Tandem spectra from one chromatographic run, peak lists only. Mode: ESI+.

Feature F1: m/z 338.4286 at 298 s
<peak_mz>105.0698 191.0554 192.0992 200.8504 219.0497 230.8514 245.9118 253.1090 253.9898 281.1614 297.2015 332.2902 336.2116</peak_mz>
<h>87 80 46 91 26 63 85 69 65 72 19 89 100</h>

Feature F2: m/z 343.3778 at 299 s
<peak_mz>174.1427 178.0133 179.0368 197.1148 203.0759 215.9159 240.1456 240.2285 241.2339 244.0402 254.2531 269.1254 271.1170 273.0600 281.1648 295.1949 299.1428 301.1007 323.9610 325.1403 325.2839 341.2073</peak_mz>
<h>7 19 15 17 16 18 4 100 20 13 11 17 17 24 11 17 20 27 24 21 14 21</h>

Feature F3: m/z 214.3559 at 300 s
<peak_mz>125.9852 128.0280 141.9824 171.0947 172.0903 179.8497 185.1042 186.1696 190.0612 195.0058 202.1045 206.9962</peak_mz>
<h>71 76 100 82 45 69 59 80 78 43 82 75</h>

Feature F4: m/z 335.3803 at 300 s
<peak_mz>137.8240 156.9550 170.8917 173.0705 213.0398 221.1574 237.1794 275.1254 316.1619 319.2260 328.6623 331.2248 331.8950 333.1686 333.2070</peak_mz>
<h>40 71 15 67 31 87 52 25 48 25 44 63 32 43 100</h>

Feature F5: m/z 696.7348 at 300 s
<peak_mz>239.1507 275.2046 365.2790 367.1714 377.2363 385.1690 428.0816 434.2252 496.0274 497.2869 539.3248 553.0565 601.8444 605.7117 615.7427 622.4213 636.8953 645.4655 680.2877 680.4330 693.4049 693.8870</peak_mz>
<h>70 83 83 74 72 75 72 72 92 77 87 100 66 83 96 70 70 81 77 72 68 83</h>

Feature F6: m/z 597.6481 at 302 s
<peak_mz>230.2835 267.1250 283.8470 294.8258 299.1876 312.9225 317.1143 353.2097 381.2934 384.9231 411.1997 418.9871 443.1351 515.2750 527.1994 536.9339 553.2625 560.1072 566.9797 585.3768 594.2876 595.3386</peak_mz>
<h>69 81 73 100 56 89 83 61 69 75 72 58 62 83 69 58 69 73 72 80 61 56</h>

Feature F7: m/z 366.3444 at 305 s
<peak_mz>117.0705 173.0811 189.0916 193.0050 214.7628 220.9535 290.1540 300.8801 306.9608 308.2170 315.9783 323.2097 336.1975 347.1685 347.2797</peak_mz>
<h>89 68 96 100 55 96 94 94 74 85 96 64 83 79 17</h>

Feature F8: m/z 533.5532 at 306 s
<peak_mz>191.1276 232.1267 309.0007 325.1020 352.9432 359.0400 366.1744 375.1921 405.2392 411.1849 419.8605 421.9301 434.9650 443.1323 452.2131 453.9538 470.4610 472.1845 476.1142 499.3451 521.0787 531.2921</peak_mz>
<h>76 63 91 61 67 61 69 69 64 76 69 51 69 66 55 49 69 67 57 60 55 100</h>

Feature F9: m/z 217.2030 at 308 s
<peak_mz>133.9305 133.9835 145.9796 176.9564 215.2553 217.1993</peak_mz>
<h>94 66 100 77 87 58</h>

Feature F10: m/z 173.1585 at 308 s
<peak_mz>115.0624 128.1344 140.9559 158.0969 171.0615 173.1576</peak_mz>
<h>100 93 89 82 84 39</h>

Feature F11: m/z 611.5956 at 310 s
<peak_mz>139.0795 151.1060 208.8678 217.1231 221.0549 221.0844 276.9680 325.9963 327.6833 365.2692 371.0417 382.1581 415.2260 462.2802 523.1298 552.9654 574.2782 591.3495 596.9756 605.2836 609.3093 609.3633</peak_mz>
<h>69 57 54 95 61 66 73 57 100 54 52 48 58 67 54 76 48 61 54 51 48 78</h>

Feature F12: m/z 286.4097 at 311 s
<peak_mz>103.0732 144.0999 148.1151 151.1673 152.9584 159.0368 188.0132 191.0346 215.1985 225.1554 238.2483 248.2496 252.2281 268.2634 268.3018 269.2674 270.2707</peak_mz>
<h>26 58 46 37 66 51 57 36 32 76 53 55 50 100 63 59 60</h>

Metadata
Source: Homo sapiens
Acquired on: maXis
Method: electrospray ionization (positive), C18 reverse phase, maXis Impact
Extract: ethanol-water (1:1)
Material: skin swab
Clinical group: healthy
Data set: 3D molecular analysis of skin surface -man -Woman. MS/MS Data
